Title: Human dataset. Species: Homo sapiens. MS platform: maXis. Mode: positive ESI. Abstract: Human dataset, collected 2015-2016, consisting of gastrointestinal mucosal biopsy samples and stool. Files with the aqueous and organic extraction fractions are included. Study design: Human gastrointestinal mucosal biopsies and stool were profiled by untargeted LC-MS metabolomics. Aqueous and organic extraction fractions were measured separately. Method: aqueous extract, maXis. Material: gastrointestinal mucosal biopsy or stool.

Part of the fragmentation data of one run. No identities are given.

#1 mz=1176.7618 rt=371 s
260.1590 100
147.0743 52
342.1279 43
130.0500 35
138.0543 31
340.1637 30
658.3887 29
455.2080 28
453.1547 28
120.0784 26
229.1244 24
227.0998 21
261.1624 21
343.1345 20
201.0891 20
159.0944 19
129.1007 18
799.3267 18
186.0744 17
423.1873 17
243.1306 17
1051.4792 17
908.0389 16
961.7948 16
570.2489 15
371.1569 15
427.2227 15
566.2350 15

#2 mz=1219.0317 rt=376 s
159.0911 100
278.1120 32
250.1172 27
262.1019 22
120.0799 22
136.0747 20
130.0633 19
244.0926 17
392.1548 16
132.0798 16
505.2377 16
251.1021 14
227.0668 13
160.0951 13
302.1120 13
300.1676 12
186.1234 12
285.0902 11
133.0607 11
187.1055 11
619.2796 10
272.1747 10
230.0752 10
186.0854 10
201.1268 10
202.0847 9
327.0880 9
141.1009 9

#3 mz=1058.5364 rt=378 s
129.1015 100
411.1857 85
342.1618 67
524.2693 60
120.0797 57
613.3206 50
429.1922 49
525.2714 46
542.2806 39
412.1888 36
298.1374 36
233.1627 34
229.0800 33
799.3812 31
215.1383 30
1015.5441 30
383.1960 29
1016.0313 29
159.0895 28
201.1205 28
728.3506 27
912.4684 26
357.1714 24
212.1042 22
270.1016 21
430.1967 21
614.3275 20
311.0998 20

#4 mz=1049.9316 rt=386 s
424.1968 100
452.1883 66
159.0923 57
565.2800 48
566.2834 44
120.0795 41
129.1030 39
244.1060 39
453.1895 37
694.3188 37
132.0819 28
567.2812 25
823.3542 25
537.2817 24
165.0981 24
491.1782 23
258.1446 23
316.1173 23
209.1086 22
407.1734 22
136.0743 22
160.0956 21
425.1976 20
235.1072 20
138.1226 20
157.0949 20
366.1464 20
330.1256 19

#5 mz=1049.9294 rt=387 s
452.1905 100
424.1975 87
565.2772 72
120.0796 65
129.1011 63
159.0913 44
425.1972 39
136.0742 36
244.1089 33
453.1974 32
130.0669 30
537.2784 29
284.1368 27
266.1155 26
694.3107 26
235.1074 24
216.1115 23
226.1171 22
433.1501 22
538.2808 21
263.1008 20
823.3557 20
240.1299 19
373.1735 18
870.1031 18
509.2935 17
407.1727 17
388.1346 17

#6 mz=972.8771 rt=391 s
129.1022 100
120.0798 54
110.0710 42
187.1088 41
136.0757 38
159.0904 33
130.0649 25
261.1600 24
183.1486 23
215.1018 21
228.1700 21
243.1341 20
201.1222 18
227.1007 18
231.0628 16
215.1393 16
143.1174 15
155.0789 15
231.1667 15
217.1335 15
226.1170 14
169.0953 14
186.1253 13
173.1258 12
331.0869 12
314.1718 12
171.1482 12
199.0693 12

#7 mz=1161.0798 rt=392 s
129.1020 100
120.0809 43
187.1062 23
136.0757 18
356.2302 17
228.1703 17
226.1162 14
211.1107 14
231.1707 13
233.1640 13
215.1047 12
284.1258 12
214.1555 11
330.1320 10
326.1339 10
215.1385 10
261.1604 10
357.1755 10
563.2844 10
189.1223 10
344.1430 10
371.1963 10
183.1471 9
290.1481 9
244.0927 9
360.2222 8
110.0710 8
183.1135 8

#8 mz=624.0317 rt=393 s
622.0300 100
540.0053 11
477.9879 4
558.0157 4
475.9925 3

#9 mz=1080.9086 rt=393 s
120.0797 100
129.1023 79
110.0699 74
136.0740 64
284.1225 41
226.1164 38
159.0907 35
173.0918 35
187.1067 35
143.1188 32
209.0995 32
204.0832 31
228.1660 28
195.1141 26
254.1465 26
542.2473 25
233.1224 24
799.3376 24
974.2053 24
650.6537 24
131.0712 23
259.0939 23
249.1588 23
656.3359 23
245.1322 22
656.5848 22
215.1385 22
244.0903 21

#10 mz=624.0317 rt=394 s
622.0297 100
540.0051 12
477.9883 5
558.0154 5

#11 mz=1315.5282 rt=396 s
136.0744 100
120.0813 96
129.1010 84
284.1241 74
189.1218 69
219.1105 40
656.8353 38
132.0999 37
183.1481 36
185.1296 36
185.1625 35
183.1135 35
185.0925 35
875.1229 34
201.1238 33
912.8209 33
159.0945 29
203.1016 28
186.0766 27
191.1160 27
678.1130 27
110.0713 27
171.1110 26
226.1542 25
137.0767 25
913.1355 25
865.7848 25
231.1069 25

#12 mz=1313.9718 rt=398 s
120.0793 100
129.1022 97
284.1244 73
136.0765 62
912.8078 51
189.1240 44
110.0710 43
913.4867 41
730.8950 37
219.1101 33
656.3366 32
974.1823 31
397.2077 26
201.1204 26
203.1016 25
167.0790 25
713.3821 24
912.4836 24
249.1216 24
731.3906 24
226.1565 24
974.5182 24
631.5596 23
731.1339 23
912.8469 23
614.3192 22
257.1234 22
817.4350 22

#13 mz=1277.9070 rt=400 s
129.1014 100
120.0799 92
136.0753 65
284.1241 40
110.0710 37
189.1226 37
240.0947 31
201.1226 28
226.1175 26
657.0892 24
226.1493 24
875.1106 23
912.8046 22
191.1173 21
200.1058 21
581.2968 21
397.2065 20
185.0926 20
631.8178 20
656.5919 19
713.3761 19
684.8573 18
689.3285 18
132.0979 17
913.1398 17
266.1605 16
656.8488 16
684.6135 16

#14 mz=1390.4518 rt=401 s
120.0799 100
284.1237 93
136.0748 87
129.1018 58
110.0694 47
731.1413 46
189.1230 44
138.0529 44
226.1171 44
912.8054 39
197.0718 36
913.1486 27
785.9212 25
731.6362 23
183.1478 23
200.1367 23
191.1168 23
173.1299 22
974.5143 22
298.1777 22
226.1535 22
143.1165 21
685.3613 21
397.2115 21
877.7419 21
584.9194 20
324.1263 20
649.3267 20

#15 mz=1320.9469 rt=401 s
189.1209 100
284.1245 98
120.0804 89
129.1015 85
136.0756 74
110.0718 63
397.2043 55
730.8831 54
713.1418 46
363.1660 45
913.1401 42
212.1406 40
143.1170 39
369.2118 39
200.1003 38
912.4825 38
203.1012 37
875.1169 36
242.1467 35
842.0964 34
656.3341 33
656.8472 33
677.8576 32
686.9671 30
201.1234 30
340.1534 29
632.0836 29
684.8560 29

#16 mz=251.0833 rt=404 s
149.0285 100
195.0213 39
112.0010 38
121.0320 20
150.0317 19
149.0630 18
196.9782 18
139.0176 15
160.9803 15
204.0235 15
193.9974 15
223.0123 15
186.0096 15
130.0135 12
238.9707 12
185.0111 11
176.0867 10
158.0051 9
203.0081 9
220.9607 9
168.0049 9
168.9835 9
196.0191 9
127.9744 9
198.9716 9
159.0050 8
170.9936 8
212.9483 8

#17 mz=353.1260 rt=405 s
195.0190 100
186.0130 39
149.0278 28
204.0256 23
177.0094 22
168.0011 17
139.0205 11
223.0533 10
130.0136 9
207.0392 9
225.0515 8
209.0351 7
121.0083 6
214.0459 6
112.0024 5
232.0552 5
223.0029 5
233.0184 5
204.9849 5
205.0288 5
93.9919 5
241.0082 5
243.0611 5
172.0166 4
269.0399 4
218.0401 4
132.1064 4
205.9892 3

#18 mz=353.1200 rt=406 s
195.0159 100
149.0256 47
204.0214 41
186.0107 39
177.0057 30
130.0120 21
111.9994 16
167.9989 15
205.0233 14
121.0059 13
160.9940 13
225.0465 13
139.0176 13
241.0037 11
207.0340 10
102.9952 10
251.0347 9
200.0248 9
93.9910 9
223.0493 8
243.0582 8
218.0393 8
269.0388 8
177.0593 8
209.0318 8
132.1049 7
233.0159 7
189.0261 6

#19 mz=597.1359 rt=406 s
299.0658 100
281.0547 73
317.0738 32
393.0515 20
300.0675 16
233.0147 15
251.0280 10
318.0781 9
269.0374 9
245.0814 9
225.0464 8
189.0300 6
558.0317 6
375.2205 6
215.0600 6
282.0561 6
182.0525 6
408.1665 5
112.0096 5
179.0051 5
214.1006 5
372.9729 5
152.0576 5
177.0538 5
315.0407 5
385.0777 5
307.0543 5
129.0999 5

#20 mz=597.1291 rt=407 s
299.0603 100
281.0500 66
300.0627 23
317.0727 21
269.0350 16
375.0385 11
233.0170 11
287.0482 11
207.0376 10
455.9999 10
393.0513 10
381.9986 9
395.0573 8
466.2355 8
319.0240 8
517.2891 8
179.0060 8
138.8537 7
215.0624 7
120.0844 7
244.0972 7
251.0196 7
152.0624 7
146.0610 7
334.1645 7
260.0837 7
336.0931 7
441.2059 7

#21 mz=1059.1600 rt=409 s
129.1032 100
237.1379 94
110.0713 81
186.1254 53
120.0793 50
136.0748 49
213.0878 43
319.1429 42
350.2253 39
337.1966 38
166.0622 36
220.1080 34
383.1957 31
451.2688 31
209.1443 31
159.0918 29
226.1575 29
284.1238 29
585.2896 28
156.0769 27
240.1394 26
171.0803 25
655.3361 23
880.5112 23
213.1237 22
257.1259 22
201.1238 22
732.3789 22

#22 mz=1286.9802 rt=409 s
120.0824 100
129.1032 79
136.0766 67
189.1232 57
143.1186 41
730.8964 35
656.8463 34
110.0741 33
284.1297 32
656.6017 30
203.1028 29
226.1563 28
730.6493 28
240.1010 27
211.1438 26
912.8176 25
183.1173 24
912.4986 23
141.1003 22
155.0874 22
169.0991 21
216.1407 21
685.1283 21
187.0548 21
415.1720 21
226.1239 21
974.1984 20
245.0781 19

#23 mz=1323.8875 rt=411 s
120.0797 100
284.1234 63
136.0754 43
189.1217 39
129.1013 38
684.8636 35
101.0689 33
656.5884 29
110.0701 21
684.6159 21
875.1299 21
242.1525 20
121.0845 19
804.3845 19
192.1208 18
898.7968 18
874.7797 18
731.1405 18
649.8442 18
812.4228 17
632.0730 17
638.3381 16
191.1160 16
137.0787 16
730.8972 16
912.8193 16
625.3180 16
186.1188 15

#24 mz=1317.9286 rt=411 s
136.0749 100
129.1001 94
120.0795 91
284.1227 85
974.1810 57
110.0718 50
191.1179 42
219.1136 41
631.8257 41
684.8528 40
200.1024 38
240.0964 38
656.8434 38
631.5878 36
121.0840 33
730.8918 31
581.2805 30
242.1474 30
731.1400 29
865.4465 29
874.7873 29
370.2122 28
685.1194 28
649.3516 28
632.0761 26
629.3358 26
713.3974 25
189.1234 25

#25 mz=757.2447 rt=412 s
129.1024 100
120.0796 76
110.0705 67
136.0755 45
159.0918 27
166.0606 24
237.1328 23
284.1214 21
169.0993 20
185.1645 19
181.1082 18
213.0859 17
240.1325 17
121.0822 16
249.1219 16
171.1104 16
209.1014 15
187.1419 15
254.1460 15
235.1209 15
209.1361 15
185.0920 15
201.1223 14
351.2194 14
187.0709 14
213.1572 13
211.1420 13
183.1467 13

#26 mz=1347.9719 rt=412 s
120.0805 100
136.0741 75
129.1017 52
684.8664 48
284.1253 46
173.1257 43
189.1237 41
677.5955 41
152.0548 35
731.1406 33
632.0844 33
973.8666 33
169.0969 33
684.6012 33
226.1535 31
240.0966 31
183.1481 31
201.1226 30
656.8312 28
159.0779 28
347.1662 27
266.1583 27
185.0887 25
628.5302 25
654.8333 25
185.1245 25
219.1133 24
912.8350 24

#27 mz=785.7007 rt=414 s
129.1007 100
120.0798 57
110.0722 52
136.0739 44
213.0877 29
240.1326 28
198.0821 26
159.0930 26
326.1720 25
268.1643 23
183.1117 22
215.0981 22
143.1153 21
169.1003 21
186.1256 21
130.1044 20
478.2315 20
187.0714 19
231.1182 19
111.0916 18
201.1210 18
319.1307 18
474.2484 18
129.0659 18
112.0885 17
153.1019 17
283.1394 17
185.1298 17

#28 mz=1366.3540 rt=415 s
136.0753 100
120.0793 72
189.1204 68
129.1012 59
284.1249 57
212.1025 53
240.0976 53
103.0529 48
875.1157 47
369.2098 44
684.6155 43
684.8560 39
203.1007 39
649.5865 39
685.1115 37
226.1190 36
677.6011 36
649.3403 34
912.8068 34
266.1630 33
631.5750 32
888.6883 31
1266.8892 31
974.1791 30
110.0699 30
730.8930 30
202.0832 29
249.1579 29

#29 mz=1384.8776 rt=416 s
129.1010 100
120.0801 78
284.1221 67
136.0758 56
730.8879 41
197.0741 35
132.1009 35
152.0555 32
302.2043 32
731.1400 31
198.0728 30
369.2152 30
657.1018 27
713.3806 27
157.0943 26
713.1340 26
253.0882 24
167.0821 24
656.8360 23
264.1315 22
397.2076 22
1377.7461 22
656.3446 21
650.0765 21
189.1254 20
731.3981 20
138.0558 20
219.1093 20

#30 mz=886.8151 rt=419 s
120.0797 100
129.1025 77
244.0921 71
110.0706 52
201.1227 45
171.1126 45
136.0748 44
319.1966 40
357.1406 39
197.1286 37
235.1070 36
227.1017 35
159.0732 34
226.0811 32
173.0523 31
216.0986 30
229.0849 29
215.1374 29
246.1061 28
157.0969 28
809.4131 27
277.1226 27
581.2812 26
172.0722 25
203.0999 24
231.1014 24
199.0681 23
354.1755 23

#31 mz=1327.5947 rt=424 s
129.1010 100
284.1238 69
136.0749 44
120.0820 35
189.1233 31
231.1131 30
684.6135 22
159.0744 21
221.1265 20
656.8326 20
275.1689 20
656.5901 20
143.1195 19
539.2679 19
209.1008 18
875.1169 18
185.0903 18
397.2018 17
169.0420 17
989.2081 17
684.8608 17
244.0916 17
898.1473 17
1089.5674 17
1150.3025 16
994.1157 16
935.1542 16
130.0666 16

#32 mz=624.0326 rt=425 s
622.0291 100
540.0055 14
477.9875 5
558.0163 4
393.9698 3
475.9928 3

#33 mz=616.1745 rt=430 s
616.1761 100
557.1626 40
558.1660 17
614.1828 8
555.1621 6
559.1668 6
498.1566 6
488.2715 5
558.0049 4
289.9385 4
155.0882 4
506.2851 4
486.2356 4
138.0945 3
560.1528 3
112.9898 3
136.0744 3
147.1269 3
554.0652 3
254.9454 3
540.0011 3
263.1062 3
504.6137 3
129.1022 3
227.0969 3
143.0815 3
217.0820 3
109.1002 3

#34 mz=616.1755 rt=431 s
616.1749 100
557.1612 48
558.1652 17
614.1787 8
555.1674 4
498.1466 4
559.1656 3
556.1712 2
544.1485 2
543.1463 2
129.1004 2

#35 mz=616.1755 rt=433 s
616.1761 100
557.1617 43
558.1638 18
614.1789 7
498.1480 4
555.1679 4
559.1669 3
543.1408 1

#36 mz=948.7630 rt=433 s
129.1024 100
136.0761 66
120.0796 63
159.0922 47
209.0923 41
616.1703 34
213.0842 32
199.1054 31
200.1410 29
157.0954 28
110.0693 25
215.1417 24
158.0917 23
368.1944 23
109.0669 22
213.1607 22
169.0939 21
762.5932 21
141.1015 21
201.1252 21
223.1170 20
903.2467 20
229.1208 20
262.1225 20
303.1604 20
244.1107 19
240.1380 19
692.3377 19

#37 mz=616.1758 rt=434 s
616.1761 100
557.1620 46
558.1652 15
614.1784 7
498.1466 4
559.1660 3
555.1667 3
499.1543 1

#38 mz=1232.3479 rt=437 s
615.1675 100
616.1710 54
572.1777 19
617.1705 18
1232.3455 17
571.1765 16
136.0752 11
120.0812 9
614.1653 9
129.1012 7
584.9387 7
702.6164 7
642.2666 6
423.2094 6
244.0939 6
357.1480 6
613.1740 6
168.0623 6
499.1541 6
110.0688 5
310.2099 5
555.1503 5
649.5969 5
597.1550 5
212.0987 5
743.7188 5
618.1795 5
560.1561 5

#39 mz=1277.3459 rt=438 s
616.1691 100
615.1674 97
1232.3475 85
1231.3564 41
617.1760 39
136.0756 31
571.1772 27
120.0782 24
138.0547 21
226.1201 21
341.2049 19
169.0970 19
129.1023 18
204.1349 17
204.0828 17
110.0725 16
525.2443 16
618.1799 16
613.1755 16
614.1769 16
658.2473 15
646.2844 15
1233.3539 15
427.1730 14
1261.6512 14
649.8339 14
314.1137 13
1229.3575 13

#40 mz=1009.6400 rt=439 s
136.0756 100
120.0807 71
326.1702 68
794.4020 64
315.1291 62
244.0920 51
907.4851 46
183.1491 45
204.1334 40
314.1171 40
129.1022 39
284.1953 35
795.4072 34
631.3383 26
454.2301 26
217.0637 26
908.4902 22
242.1496 22
157.1327 21
185.1273 20
525.2646 19
591.2755 18
211.1440 18
428.2132 18
173.0736 18
201.0686 18
313.1871 17
317.2179 17

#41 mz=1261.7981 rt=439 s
326.1696 100
794.4023 82
204.1338 79
907.4843 71
314.1165 64
1020.5698 61
631.3399 58
454.2289 53
741.3214 52
795.4067 50
1091.6074 44
315.1283 44
129.1017 42
120.0803 39
244.0910 39
525.2637 38
1092.6072 36
136.0750 35
908.4877 34
183.1484 33
429.1782 31
1021.5715 30
317.2176 30
542.2261 27
742.3246 26
1204.6907 24
388.2552 22
517.2948 21

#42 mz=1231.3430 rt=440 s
615.1695 100
616.1724 59
617.1722 32
571.1758 23
1231.3599 23
120.0793 18
129.1019 16
183.1519 14
572.1744 14
217.0792 14
136.0755 12
618.1697 11
200.1409 10
187.0552 10
204.0855 10
143.1156 10
189.1149 10
159.0918 9
1229.3523 9
573.1817 9
132.1019 9
352.1609 9
698.4025 8
216.0963 8
169.0988 8
842.4283 8
157.0974 8
200.1066 8

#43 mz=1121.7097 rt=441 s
326.1705 100
794.4036 89
136.0753 83
120.0807 75
183.1484 71
204.1339 70
907.4865 65
314.1161 58
315.1282 56
129.1015 52
795.4051 51
454.2280 50
244.0922 49
525.2653 45
1020.5692 43
631.3390 42
1091.6091 39
284.1967 34
908.4885 33
1021.5723 32
242.1502 32
217.0631 32
428.2116 30
741.3218 28
211.1444 27
1092.6097 27
313.1862 26
173.0739 24

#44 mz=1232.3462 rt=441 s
615.1655 100
616.1728 52
1232.3517 41
617.1748 30
129.1007 22
120.0786 22
571.1801 20
204.0873 18
498.1443 16
183.1483 13
649.6226 12
616.2991 12
102.0556 12
159.0787 11
211.1472 11
110.0689 11
183.1131 11
668.9402 11
133.0654 11
325.1889 10
369.2160 10
212.1000 10
614.1827 10
632.0746 10
370.2068 9
326.1730 9
345.1690 9
667.6042 9

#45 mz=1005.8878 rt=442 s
136.0753 100
120.0810 79
326.1695 72
183.1484 62
315.1284 61
129.1022 58
794.4034 58
244.0920 48
314.1162 43
907.4862 42
454.2292 35
204.1330 33
211.1438 32
284.1960 31
242.1494 31
221.1286 30
525.2653 29
631.3394 29
157.1325 25
795.4059 25
478.1913 22
185.1283 21
217.0637 21
908.4873 19
173.0732 18
428.2125 18
249.1225 18
591.2770 17

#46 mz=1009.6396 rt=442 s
136.0755 100
120.0805 100
794.4032 68
315.1283 65
326.1706 63
244.0922 59
183.1485 58
204.1333 53
907.4872 47
129.1021 42
454.2303 41
314.1159 35
525.2653 35
631.3387 32
795.4053 31
284.1963 31
217.0637 23
221.1275 23
242.1497 22
428.2134 22
429.1806 22
185.1272 21
211.1439 21
908.4889 21
157.1335 18
317.2165 18
591.2763 18
632.3398 17

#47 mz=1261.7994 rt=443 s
326.1704 100
794.4027 80
314.1160 74
907.4864 65
204.1339 64
454.2299 51
741.3221 50
1020.5687 50
1091.6049 49
631.3400 46
183.1484 40
136.0749 40
315.1274 37
1021.5704 35
120.0809 34
908.4869 33
525.2659 33
244.0918 31
795.4028 31
1092.6101 27
129.1023 27
428.2114 26
429.1801 25
542.2264 25
317.2163 24
455.2327 22
517.2958 22
388.2546 22

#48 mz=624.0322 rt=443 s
622.0295 100
540.0048 11
477.9883 5
558.0158 3

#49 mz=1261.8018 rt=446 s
326.1707 100
794.4040 63
741.3202 53
454.2294 51
204.1333 51
314.1167 48
907.4874 44
631.3414 41
129.1023 40
136.0741 37
183.1495 36
120.0804 34
1020.5714 33
315.1267 31
1021.5734 30
795.4035 30
244.0913 30
1091.6063 29
908.4900 26
525.2637 26
429.1764 25
388.2541 23
317.2180 23
742.3264 22
1092.6099 20
343.1978 19
517.2973 19
211.1428 18

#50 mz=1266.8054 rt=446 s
326.1701 100
454.2284 89
204.1343 71
120.0800 56
794.4005 52
183.1492 52
314.1168 52
129.1019 49
741.3244 46
907.4896 46
244.0931 43
1091.6106 36
327.1709 34
211.1422 34
525.2694 33
1092.6101 33
631.3391 32
315.1286 32
427.2000 28
795.4071 28
429.1802 28
1020.5678 27
542.2225 27
136.0764 26
908.4836 26
1021.5659 26
185.1272 25
286.1200 24

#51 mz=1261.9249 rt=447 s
326.1697 100
794.4011 76
204.1327 75
454.2302 61
314.1169 61
741.3214 59
1020.5725 54
907.4856 50
631.3391 48
183.1492 43
525.2666 42
315.1275 42
129.1010 39
1021.5711 37
1091.6046 35
120.0807 33
1092.6140 30
136.0758 28
795.4062 26
244.0939 25
242.1487 25
429.1771 23
217.0626 23
542.2260 22
427.1982 22
908.4888 22
211.1431 22
591.2734 22
